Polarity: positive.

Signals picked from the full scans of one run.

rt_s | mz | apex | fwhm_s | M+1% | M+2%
318 | 1530.270 | 6.8e1 | 3 | 98 | 59
318 | 1041.163 | 3.9e1 | 3 | - | -
318 | 469.028 | 2.8e1 | 3 | - | -
318 | 1533.297 | 2.6e1 | 3 | - | -
318 | 731.236 | 2.4e1 | 5 | - | -
318 | 1478.385 | 2.1e1 | 3 | - | -
318 | 1023.208 | 1.9e1 | 5 | - | -
319 | 592.045 | 6.9e1 | 5 | 38 | -
319 | 493.650 | 3.0e1 | 3 | - | -
319 | 631.098 | 1.5e1 | 3 | - | -
319 | 588.064 | 7.3e1 | 6 | - | -
320 | 689.220 | 2.1e1 | 3 | - | -
320 | 799.154 | 2.5e1 | 5 | - | -
321 | 845.193 | 4.9e1 | 4 | - | -
322 | 195.136 | 8.2e1 | 3 | - | -
322 | 149.129 | 4.2e1 | 3 | - | -
322 | 948.482 | 1.7e1 | 4 | - | -
322 | 114.966 | 1.5e1 | 3 | - | -
323 | 464.112 | 2.6e1 | 2 | - | -
323 | 801.196 | 2.5e1 | 6 | - | -
323 | 341.136 | 1.8e1 | 7 | - | -
324 | 835.247 | 6.5e1 | 4 | - | -
326 | 110.015 | 1.4e1 | 11 | - | -
326 | 775.191 | 3.2e1 | 3 | - | -
327 | 149.017 | 2.4e1 | 4 | - | -
327 | 169.973 | 1.5e1 | 9 | - | -
327 | 186.958 | 3.1e1 | 3 | - | -
327 | 685.172 | 2.7e1 | 5 | - | -
327 | 776.183 | 1.6e1 | 4 | - | -
329 | 130.965 | 5.2e1 | 40 | - | -
330 | 441.204 | 3.4e1 | 3 | - | -
330 | 175.145 | 4.0e1 | 4 | - | -
330 | 829.188 | 2.9e1 | 3 | - | -
331 | 331.076 | 7.8e1 | 3 | - | -
331 | 711.175 | 4.2e1 | 4 | - | -
331 | 141.956 | 3.6e1 | 14 | - | -
331 | 775.183 | 2.3e1 | 5 | - | -
332 | 771.196 | 7.9e1 | 4 | 53 | -
332 | 491.116 | 4.5e1 | 7 | - | -
332 | 672.177 | 2.6e1 | 4 | - | -
332 | 447.219 | 2.1e1 | 3 | - | -
332 | 649.263 | 2.0e1 | 5 | - | -
333 | 711.188 | 5.5e1 | 3 | - | -
333 | 285.168 | 3.7e1 | 5 | - | -
334 | 557.157 | 3.9e1 | 5 | - | -
334 | 716.188 | 2.6e1 | 3 | - | -
334 | 127.038 | 1.5e1 | 5 | - | -
334 | 637.252 | 1.5e1 | 3 | - | -
334 | 429.164 | 4.3e1 | 3 | - | -
334 | 713.222 | 2.1e1 | 4 | - | -
335 | 595.288 | 8.2e1 | 3 | 39 | -
335 | 835.251 | 6.2e1 | 4 | - | -
335 | 666.205 | 5.6e1 | 3 | 55 | -
335 | 433.233 | 8.4e1 | 3 | 28 | -
335 | 271.184 | 5.7e1 | 3 | - | -
335 | 635.272 | 4.8e1 | 5 | - | -
335 | 581.203 | 2.5e1 | 3 | - | -
335 | 100.508 | 1.5e1 | 8 | - | -
337 | 112.014 | 2.3e1 | 21 | - | -
338 | 468.222 | 3.0e1 | 5 | - | -
339 | 720.217 | 6.5e1 | 5 | - | -
339 | 563.268 | 6.0e1 | 6 | - | -
339 | 519.244 | 4.3e1 | 5 | - | -
340 | 128.949 | 5.9e1 | 22 | - | -
340 | 114.970 | 1.8e1 | 6 | - | -
341 | 141.960 | 3.0e1 | 6 | - | -
341 | 158.001 | 1.5e1 | 9 | - | -
342 | 589.152 | 2.5e1 | 3 | - | -
342 | 799.166 | 1.4e1 | 3 | - | -
343 | 741.200 | 4.5e1 | 7 | - | -
343 | 390.182 | 2.9e1 | 4 | - | -
344 | 515.238 | 3.3e1 | 2 | - | -
344 | 765.219 | 1.4e1 | 4 | - | -
345 | 285.168 | 2.4e1 | 6 | - | -
345 | 111.984 | 2.0e1 | 6 | - | -
346 | 461.191 | 4.7e1 | 3 | - | -
347 | 412.038 | 7.0e1 | 5 | - | -
347 | 1310.299 | 4.2e1 | 5 | - | -
347 | 331.073 | 5.1e1 | 7 | - | -
348 | 289.185 | 1.6e1 | 3 | - | -
348 | 925.170 | 4.3e1 | 4 | - | -
348 | 613.296 | 3.6e1 | 4 | - | -
349 | 635.275 | 3.9e1 | 2 | - | -
349 | 112.016 | 2.0e1 | 5 | - | -
350 | 761.204 | 1.8e1 | 5 | - | -
350 | 755.240 | 1.7e1 | 2 | - | -
350 | 719.205 | 2.7e1 | 4 | - | -
351 | 759.201 | 6.3e1 | 6 | - | -
351 | 983.108 | 3.6e1 | 5 | - | -
351 | 1050.063 | 2.1e1 | 4 | - | -
352 | 113.963 | 6.2e1 | 14 | - | -
352 | 165.022 | 1.8e1 | 3 | - | -
353 | 112.014 | 1.9e1 | 7 | - | -
353 | 141.960 | 4.7e1 | 2 | - | -
353 | 831.212 | 2.4e1 | 6 | - | -
354 | 329.979 | 8.2e1 | 3 | - | -
354 | 121.026 | 4.4e1 | 3 | - | -
354 | 171.148 | 1.9e1 | 4 | - | -
354 | 461.194 | 1.5e1 | 5 | - | -
354 | 237.950 | 6.3e1 | 5 | - | -
